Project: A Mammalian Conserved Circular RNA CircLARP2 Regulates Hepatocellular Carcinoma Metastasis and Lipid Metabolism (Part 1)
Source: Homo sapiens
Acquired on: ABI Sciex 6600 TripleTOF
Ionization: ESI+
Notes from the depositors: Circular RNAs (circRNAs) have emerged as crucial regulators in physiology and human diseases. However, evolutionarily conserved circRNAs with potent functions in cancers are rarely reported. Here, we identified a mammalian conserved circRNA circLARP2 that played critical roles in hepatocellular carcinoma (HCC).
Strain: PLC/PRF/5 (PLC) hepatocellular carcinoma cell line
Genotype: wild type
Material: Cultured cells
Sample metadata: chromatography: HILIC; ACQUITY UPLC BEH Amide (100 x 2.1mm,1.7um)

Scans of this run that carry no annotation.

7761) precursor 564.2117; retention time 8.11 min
70.0657 666
89.0587 333
102.0555 666
120.0739 333
134.0424 666
134.0521 333
175.1240 333
177.1063 333
201.0903 999
296.1120 666
296.8645 666
298.1006 666
324.1073 666
342.1230 666

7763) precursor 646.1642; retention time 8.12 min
44.0494 666
274.0670 666
274.0972 666
355.0543 999
397.0887 666
421.0596 999
421.0740 999
421.0942 999
481.1014 666
526.1254 666
535.1013 666
562.1315 999
592.1267 666
628.1663 999

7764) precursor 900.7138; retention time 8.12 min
41.0407 200
70.0622 400
204.0764 200
359.1516 200
488.1980 200
798.8374 200
847.1431 200
886.1215 200
896.2061 200
900.7214 999

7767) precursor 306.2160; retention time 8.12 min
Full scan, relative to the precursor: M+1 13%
58.0622 999
70.0598 999
72.0736 999
84.0778 999
85.0470 999
87.0951 999
98.9815 999
125.0001 999
128.1079 999
261.1626 999
306.2126 999

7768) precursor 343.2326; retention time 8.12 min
58.0644 666
70.0646 666
74.0640 333
84.0817 666
86.0556 333
100.0708 666
101.1010 333
128.0634 999
147.1060 666
221.1285 666
246.1228 666
262.8845 666
263.1443 666
343.2365 999

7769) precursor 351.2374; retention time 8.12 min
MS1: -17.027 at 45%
84.0804 500
87.0570 500
128.1015 999
136.0559 500
137.0609 500
151.0902 500

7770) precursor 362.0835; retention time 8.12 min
150.0711 377
150.0831 999
166.0654 126
182.0816 126

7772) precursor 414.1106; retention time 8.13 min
70.0598 116
97.0242 116
115.0418 116
124.0404 116
144.0609 116
152.0278 116
156.0320 116
170.0512 116
184.0780 116
186.0911 232
216.0861 116
218.1110 116
246.1051 999
264.1003 349

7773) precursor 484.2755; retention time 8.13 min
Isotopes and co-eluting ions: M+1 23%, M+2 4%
58.0644 7
84.0766 29
177.0335 9
231.0374 5
351.2333 48
355.0676 11
355.0835 13
369.2429 15
482.7674 7
484.2722 999

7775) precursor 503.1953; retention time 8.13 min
86.0921 112
97.0256 999
98.0303 697
102.0541 112
177.0017 112
210.0536 112
228.0504 112
228.0695 224
228.0844 112
258.0562 112
258.9124 224
259.0798 112
373.9644 224
485.9807 224

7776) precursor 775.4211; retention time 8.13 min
55.0506 333
72.0796 333
86.0973 999
157.1362 999
186.1180 333
707.3022 333
729.3301 333
765.3884 333
771.0437 333
775.4240 999

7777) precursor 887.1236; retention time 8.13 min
72.0784 31
147.0225 31
278.0549 94
278.0760 63
330.0568 63
380.1337 174
380.1529 156
428.0289 125
460.0934 156
478.0796 63
478.0950 94
752.1119 63
884.3282 63
887.1177 999

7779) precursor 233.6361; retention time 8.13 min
67.0558 200
84.0443 200
123.0595 999
133.0843 200
161.0800 400
162.0893 400

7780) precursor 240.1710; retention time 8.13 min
58.0611 999
70.0634 999
86.0960 999
127.0682 999
128.0999 999
195.1155 999

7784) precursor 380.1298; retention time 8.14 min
99.0528 250
130.0268 250
138.0481 250
147.0259 749
151.9758 250
159.0568 250
166.0726 250
184.0685 250
184.0895 250
213.1238 250
259.1115 749
278.0573 250
293.0996 250
380.1337 999

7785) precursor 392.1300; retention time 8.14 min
84.0456 395
88.0366 118
102.0527 999
116.0296 78
130.0492 196
134.0424 904
168.0633 118
181.0629 157
199.0551 78
213.0889 118
227.0668 259
241.0784 118
245.0833 723
259.0911 319

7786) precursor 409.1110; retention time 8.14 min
70.0669 238
84.0534 119
134.0701 119
136.0920 119
151.0971 119
177.1082 119
181.0724 238
195.0763 119
197.1031 999
239.1079 119
278.0479 119

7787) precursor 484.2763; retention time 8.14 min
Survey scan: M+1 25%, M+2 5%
58.0665 11
84.0778 27
351.2386 55
355.0676 6
369.2509 16
484.2753 999

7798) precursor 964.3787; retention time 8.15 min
204.0761 250
204.0882 250
234.1186 250
342.1276 500
401.1840 250
437.1761 500
437.1996 250
528.1862 749
528.2153 500
640.2431 250
711.3165 250
802.2793 500
802.3071 999
802.3469 500

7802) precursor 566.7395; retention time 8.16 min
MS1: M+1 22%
84.0403 500
102.0511 500
129.0685 500
148.0583 999
227.1045 500
244.1246 500
258.1098 500
298.1219 500
333.1268 500

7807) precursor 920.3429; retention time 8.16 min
168.0684 163
204.0761 325
298.0540 163
298.1074 488
298.1292 163
357.1406 163
366.1461 163
393.1579 325
393.1718 163
528.1862 813
528.2249 163
546.1997 163
902.3612 325
920.3307 999

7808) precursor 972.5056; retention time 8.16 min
86.0932 500
147.1177 999
528.2023 500
643.3011 500
917.3959 500

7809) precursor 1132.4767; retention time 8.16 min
744.1121 31
920.4501 31
972.5134 62
1010.1232 62
1115.0852 31
1128.9331 31
1129.0416 31
1132.4911 999

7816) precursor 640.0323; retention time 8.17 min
70.0644 333
72.0842 333
136.0540 333
152.0448 333
156.0404 666
156.0755 333
184.0719 333
206.0561 666
428.0075 333
428.0307 999
443.9153 333
444.0189 333
456.1792 333
524.0442 666

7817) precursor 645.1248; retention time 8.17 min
70.0656 666
70.0714 333
86.0958 333
152.0517 333
184.0681 666
387.0213 333
387.0545 666
394.9625 333
432.9903 333
433.0283 333
441.0481 333
516.0681 999
516.0872 666
530.9897 999

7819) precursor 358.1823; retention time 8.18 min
72.0782 33
85.0779 23
86.0971 74
124.9966 37
175.1162 120
184.0757 999
218.9330 21

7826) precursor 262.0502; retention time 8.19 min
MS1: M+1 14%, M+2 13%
60.0796 70
71.0714 128
86.0946 471
97.0255 25
158.9468 209
166.0634 37
166.9537 68
184.9655 999
202.9717 49
202.9857 25
244.0348 62
244.0524 25
262.0510 49

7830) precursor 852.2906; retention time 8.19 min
184.0721 166
204.0864 500
366.1303 333
366.1437 166
367.1124 166
367.1447 333
368.1308 333
368.1470 166
528.1706 166
635.1021 166
805.6709 166
809.4166 166
852.2956 999

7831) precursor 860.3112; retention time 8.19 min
204.0924 999
292.0946 666
366.1142 333
366.1357 666
367.1447 333
454.1622 333
569.2166 333

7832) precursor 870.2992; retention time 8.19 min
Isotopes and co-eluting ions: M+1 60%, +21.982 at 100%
86.0920 250
163.0674 250
184.0588 250
186.0775 250
204.0824 749
222.0822 500
222.1010 749
366.1303 500
384.1329 500
546.2167 500
690.2481 999
852.2668 749
852.3079 500
870.3091 500

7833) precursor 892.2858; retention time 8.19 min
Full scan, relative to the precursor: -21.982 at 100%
184.0702 999

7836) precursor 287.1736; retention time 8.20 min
60.0817 26
104.1042 999

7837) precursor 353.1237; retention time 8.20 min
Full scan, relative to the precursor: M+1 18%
60.0785 23
86.0972 174
125.0031 55
184.0721 999

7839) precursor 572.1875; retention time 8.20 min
70.0598 22
70.0668 22
86.0933 110
104.1056 746
133.0631 44
169.0940 44
184.0760 952
206.0544 457
287.1729 88
301.1506 66
330.0361 44
330.0591 44
389.1230 999
572.1841 110

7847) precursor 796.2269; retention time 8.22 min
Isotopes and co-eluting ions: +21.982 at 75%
86.0907 28
86.0998 28
104.1070 28
184.0740 999
298.1416 28
367.1203 55
367.1634 55
369.1425 28
466.1014 28
601.3359 28
602.3012 28
698.1079 28
796.2294 55

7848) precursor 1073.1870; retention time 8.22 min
367.1311 40
367.1607 40
464.1376 40
566.1729 40
566.1963 40
566.2297 40
646.1238 60
646.1595 80
646.1917 60
664.1974 40
944.0828 40
944.1000 40
944.1561 40
1073.1985 999

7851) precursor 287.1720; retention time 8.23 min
60.0817 46
104.1069 999

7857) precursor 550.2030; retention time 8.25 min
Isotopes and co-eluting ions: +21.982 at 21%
104.1041 472
184.0720 289
367.1389 999

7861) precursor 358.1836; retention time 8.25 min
86.0946 76
125.0030 50
175.1200 85
184.0739 999

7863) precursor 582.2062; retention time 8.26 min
70.0656 39
102.0540 39
120.0814 39
136.0655 39
184.0739 999
206.0502 39
250.0887 371
297.1790 39
298.0711 116
298.0905 155
298.1123 39
368.1386 39
399.1405 266
582.2003 77

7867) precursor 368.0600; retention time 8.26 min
60.0784 20
86.0946 52
87.0988 64
104.1084 204
105.1101 175
124.9967 41
184.0739 999
185.0762 944

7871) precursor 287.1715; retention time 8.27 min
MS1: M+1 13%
60.0807 28
104.1056 999

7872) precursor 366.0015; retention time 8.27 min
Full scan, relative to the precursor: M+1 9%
104.1028 999
137.0871 333
138.0513 999
168.0650 666
184.0703 666

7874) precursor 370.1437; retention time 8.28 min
84.0778 153
85.0819 57
86.0933 79
104.1056 429
105.1059 84
122.0234 48
125.0078 48
151.9809 129
184.0722 999
185.0821 156
186.0718 152
187.0738 159
241.1415 59
242.1529 122

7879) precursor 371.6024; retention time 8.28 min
60.0763 333
76.0385 333
84.0443 999
84.0791 333
86.0999 666
104.1099 999
113.0294 333
130.0428 333
140.0131 333
148.0517 333
177.0259 333
184.0779 999
186.0814 666
231.0543 666

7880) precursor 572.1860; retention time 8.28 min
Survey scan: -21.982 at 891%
70.0563 30
86.0920 30
104.1099 437
184.0741 324
206.0525 508
287.1659 90
287.1897 30
330.0464 30
387.9127 30
389.1065 999
403.1487 30
572.1877 206

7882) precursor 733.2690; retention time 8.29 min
104.1071 74
184.0722 29
287.1754 109
367.1340 999
550.1881 638

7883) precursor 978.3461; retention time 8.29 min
184.0760 74
204.0905 49
366.1224 49
366.1439 49
367.1260 98
367.1529 49
368.1255 49
415.1576 49
451.1487 74
451.1756 123
528.1998 252
816.2757 217
816.3159 98
978.3474 999

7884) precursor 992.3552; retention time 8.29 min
168.0614 46
366.1358 46
367.1340 92
447.1551 92
465.1799 92
528.1805 92
528.2128 92
830.3110 92
830.3353 46
978.3517 92
992.3656 999

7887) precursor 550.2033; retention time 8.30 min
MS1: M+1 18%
86.0959 46
104.1056 408
124.9968 24
184.0741 223
367.1366 999

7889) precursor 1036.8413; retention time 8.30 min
104.1013 8
184.0702 8
288.1119 8
316.1022 8
367.1339 24
367.1501 8
387.1491 8
978.3998 16
1031.1971 16
1033.2830 16
1033.5946 16
1033.9199 16
1033.9697 16
1036.8364 999

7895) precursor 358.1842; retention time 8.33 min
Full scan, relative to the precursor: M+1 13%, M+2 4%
60.0817 24
86.0959 73
124.9967 44
175.1145 84
184.0721 999

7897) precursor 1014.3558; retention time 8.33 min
204.0863 148
325.1071 66
366.1409 155
366.1651 66
367.1311 66
367.1553 49
528.1995 160
690.2663 113
733.2584 49
733.2812 49
852.2830 82
852.3116 66
916.3242 82
1014.3622 999

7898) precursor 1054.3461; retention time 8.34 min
184.0740 12
367.1311 18
907.2735 6
907.7603 6
956.7759 6
989.2288 6
1005.2349 6
1013.9013 6
1014.0669 6
1014.2235 6
1050.9923 12
1051.0380 12
1051.1154 12
1054.3571 999

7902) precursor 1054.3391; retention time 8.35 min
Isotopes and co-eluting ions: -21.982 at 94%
184.0721 343
367.1068 343
367.1284 999
956.8629 343
1050.9513 343
1051.0470 999
1051.0880 343

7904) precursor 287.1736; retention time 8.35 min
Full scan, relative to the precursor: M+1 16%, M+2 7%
60.0817 25
104.1084 999

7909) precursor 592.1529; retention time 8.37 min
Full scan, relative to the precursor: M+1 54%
70.0633 51
86.0985 126
184.0759 299
198.0905 84
350.0224 84
409.0953 999
474.0318 145
515.0508 219
515.0858 243
533.0840 868
569.7931 51
574.1620 280
583.7985 51
592.1534 966

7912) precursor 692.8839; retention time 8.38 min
104.0998 333
104.1084 666
105.1000 333
184.0701 666
367.1363 666
367.1524 666
550.2137 666
570.3430 666
592.8509 666
626.8523 999
626.8840 666
684.3898 999
684.4082 666
684.8715 666

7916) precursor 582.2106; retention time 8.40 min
86.0946 20
102.0526 20
104.1085 20
136.0558 33
163.0459 26
184.0759 999
198.0846 20
250.0889 358
264.0931 77
285.1191 26
298.0931 152
367.1258 33
367.1447 26
399.1379 352

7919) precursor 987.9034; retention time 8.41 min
184.0683 10
367.1338 10
368.1361 10
550.1877 10
840.6882 10
984.7964 10
984.8317 25
984.9860 10
985.0301 15
985.0566 20
985.0919 10
985.2109 10
985.4579 10
987.9122 999

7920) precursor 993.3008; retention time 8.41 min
276.1107 10
367.1365 13
972.7024 10
987.7443 10
987.9166 10
988.1286 16
988.3097 10
989.8963 10
990.0289 10
990.1041 10
990.1793 13
990.4004 16
990.4402 19
993.3035 999

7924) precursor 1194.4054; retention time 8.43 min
204.0924 331
222.0968 542
325.1071 241
384.1411 505
487.1674 253
546.1969 265
649.2031 313
690.2591 205
708.2585 331
852.3119 361
870.2759 505
1014.3670 379
1032.3932 656
1176.4114 999

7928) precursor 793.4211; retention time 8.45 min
104.1084 9
184.0701 19
367.1499 18
440.2137 9
469.0792 7
784.4293 7
784.9252 33
790.9247 7
790.9406 7
793.4323 999

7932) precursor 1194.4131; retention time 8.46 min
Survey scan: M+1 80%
222.1009 187
325.1171 190
384.1574 224
487.1640 192
546.1999 289
690.2255 129
690.2550 114
708.2282 124
708.2619 143
870.3334 219
1014.3799 175
1032.3745 442
1176.3866 498
1194.4231 999

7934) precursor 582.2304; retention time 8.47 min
136.0623 36
184.0721 999
250.0912 425
264.0886 41
298.1004 157
399.1520 322

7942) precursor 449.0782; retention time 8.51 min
84.0764 100
86.0933 200
104.1084 328
129.1005 157
146.9798 100
184.0683 100
206.0523 442
222.9142 100
251.0587 100
279.0490 157
320.0242 257
330.9403 999
389.1229 157
390.0049 200

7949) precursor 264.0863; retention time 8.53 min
60.0850 34
71.0726 137
71.0785 34
80.9784 34
86.0986 449
124.9984 103
160.9533 103
168.9643 69
184.0703 324
185.9664 103
186.9642 999
204.9687 69
204.9868 69
246.0410 69

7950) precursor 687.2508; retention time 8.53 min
69.0356 71
85.0249 106
127.0396 141
145.0492 230
163.0621 999
186.0795 106
204.0945 227
222.0990 310
325.1073 141
366.1223 106
384.1468 300
528.1837 177
528.2063 106
546.1807 189

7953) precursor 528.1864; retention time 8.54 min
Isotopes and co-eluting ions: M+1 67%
70.0621 285
86.0947 143
96.0425 143
104.1085 143
126.0548 285
130.0796 143
138.0596 714
147.1059 285
168.0614 571
184.0741 571
184.0894 285
186.0776 571
204.0784 999
231.0971 285

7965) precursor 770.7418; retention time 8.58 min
70.0645 311
85.0301 311
86.0921 155
104.1085 155
127.0381 311
145.0476 621
163.0586 999
204.0925 466
347.0924 311
367.1611 311
384.1442 311
509.1399 311
730.2487 311
770.7314 777

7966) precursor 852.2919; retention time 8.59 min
70.0645 70
138.0563 105
163.0568 175
168.0614 70
168.0669 70
184.0742 105
186.0700 70
204.0845 774
366.1414 465
528.1936 265
528.2162 105
690.2228 175
690.2597 140
852.2839 999

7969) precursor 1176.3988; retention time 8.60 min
184.0780 304
204.0886 999
325.1049 304
325.1227 304
366.1360 608
487.1586 304
528.1711 478
690.2192 478
690.2524 869
690.2819 478
852.3169 825
852.3620 478
1014.3546 782
1014.4083 478

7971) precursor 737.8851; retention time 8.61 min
70.0681 73
72.0820 40
74.0579 40
104.0555 40
184.0704 40
224.9626 40
612.6331 40
617.9837 187
618.3226 223
618.6476 146
618.6686 66
618.9797 124
701.8488 40
737.8745 999

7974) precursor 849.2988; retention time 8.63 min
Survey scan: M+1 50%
85.0250 65
145.0493 184
163.0586 999
180.0867 65
204.0906 65
222.0971 107
325.1203 214
342.1440 83
366.1603 65
384.1582 107
528.1874 65
546.2206 184
708.2520 285
708.2894 113

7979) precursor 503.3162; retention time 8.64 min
58.0611 32
84.0764 32
104.1084 92
169.0885 92
169.1049 60
222.0235 60
228.1711 60
354.0591 60
375.2122 92
375.2313 92
444.2297 60
444.2416 60
501.7594 60
503.3156 999

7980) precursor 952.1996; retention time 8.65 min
731.4218 192
933.8004 192
949.3232 257
949.4227 803
949.4531 583
949.5353 999
949.6522 514

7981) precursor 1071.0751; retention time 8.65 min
952.4127 21
952.5168 37
952.6296 21
1067.8469 21
1067.9893 57
1068.0168 20
1068.1041 36
1068.1409 20
1068.2465 16
1071.0775 999

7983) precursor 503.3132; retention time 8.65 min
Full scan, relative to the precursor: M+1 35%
100.0763 999
104.1041 999
228.1669 500
228.1796 999
298.1465 999
354.0564 500
375.2259 500

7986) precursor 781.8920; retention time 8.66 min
56.0508 503
70.0633 377
72.0819 377
86.1024 503
102.0554 503
104.0554 628
129.1037 628
187.1390 251
260.1028 999
373.1871 377
375.1850 251
572.3117 251
729.0674 377
761.5978 377

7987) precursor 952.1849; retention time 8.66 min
260.1096 11
373.1762 11
731.4559 11
903.0333 14
949.2322 14
949.3405 39
949.4314 98
949.5310 82
949.6566 31
949.6826 14
949.7692 14
950.5056 14
950.6485 14
952.1915 999

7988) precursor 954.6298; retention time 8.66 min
951.6453 18
951.6799 18
951.7537 27
951.8403 18
951.8707 27
951.9791 36
952.1005 27
952.1785 27
952.3000 27
952.4041 163
952.5038 36
952.6252 27
952.7336 27
954.6257 999

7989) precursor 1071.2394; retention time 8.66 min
954.8515 293
954.9514 293
1067.7275 234
1067.8561 293
1067.9893 812
1068.1086 999
1068.1683 290
1068.2097 374
1068.2556 234
1068.3337 234

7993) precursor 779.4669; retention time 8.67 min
72.0760 263
84.0443 212
102.0598 191
104.0555 221
229.1127 223
260.1054 276
373.1902 218
682.6276 219
726.4146 207
726.5056 658
726.6191 999
726.7366 768
726.8389 593
726.9525 320

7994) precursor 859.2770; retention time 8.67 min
72.0784 50
84.0443 37
260.0963 50
373.1848 37
678.3864 50
678.7415 37
682.6387 37
817.2119 37
819.8371 37
819.9457 50
820.0826 50
820.1832 37
856.8972 62
859.2765 999

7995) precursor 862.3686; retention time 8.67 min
120.0755 400
187.1431 400
260.1054 400
260.1144 999
602.6606 400
820.0544 400
858.3458 400
859.3877 599
859.4619 599
859.5525 400
859.5813 799
859.6720 599
859.7667 400
862.3728 999

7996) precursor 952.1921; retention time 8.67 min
839.0237 152
933.9346 190
940.5769 152
949.2247 241
949.2982 310
949.4454 999
949.5537 996
949.6620 845
949.7269 152
950.5369 152
950.6279 152

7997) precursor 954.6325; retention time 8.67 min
951.6810 27
951.7330 20
951.7937 20
951.8241 20
951.8934 33
951.9498 33
951.9845 117
952.2056 27
952.2837 27
952.4354 27
952.5222 33
952.6306 38
952.9646 27
954.6311 999

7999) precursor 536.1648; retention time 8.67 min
129.1087 999
147.0702 999
281.0410 999
281.0599 999
503.1081 999

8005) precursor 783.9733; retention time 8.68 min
70.0657 500
104.0512 999
201.1203 500
215.1431 500
243.0723 500
260.1076 999
619.3085 500
635.6942 500
688.1053 500
688.8686 500
725.8997 500
726.4222 500
731.5138 500
737.3937 500

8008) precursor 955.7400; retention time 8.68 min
260.1031 103
858.0659 103
952.3010 103
952.4051 103
952.8431 103
952.9776 155
953.0687 103
953.1902 155
953.2249 103
953.2813 103
953.3204 103
953.3984 103
953.6284 103
955.7473 999

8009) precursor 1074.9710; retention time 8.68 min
149.0691 26
184.0666 26
859.7750 26
910.1763 26
953.0947 26
953.4071 53
955.2000 53
955.3129 79
955.4084 79
955.5300 53
955.6604 53
1071.8239 53
1072.7441 53
1074.9683 999
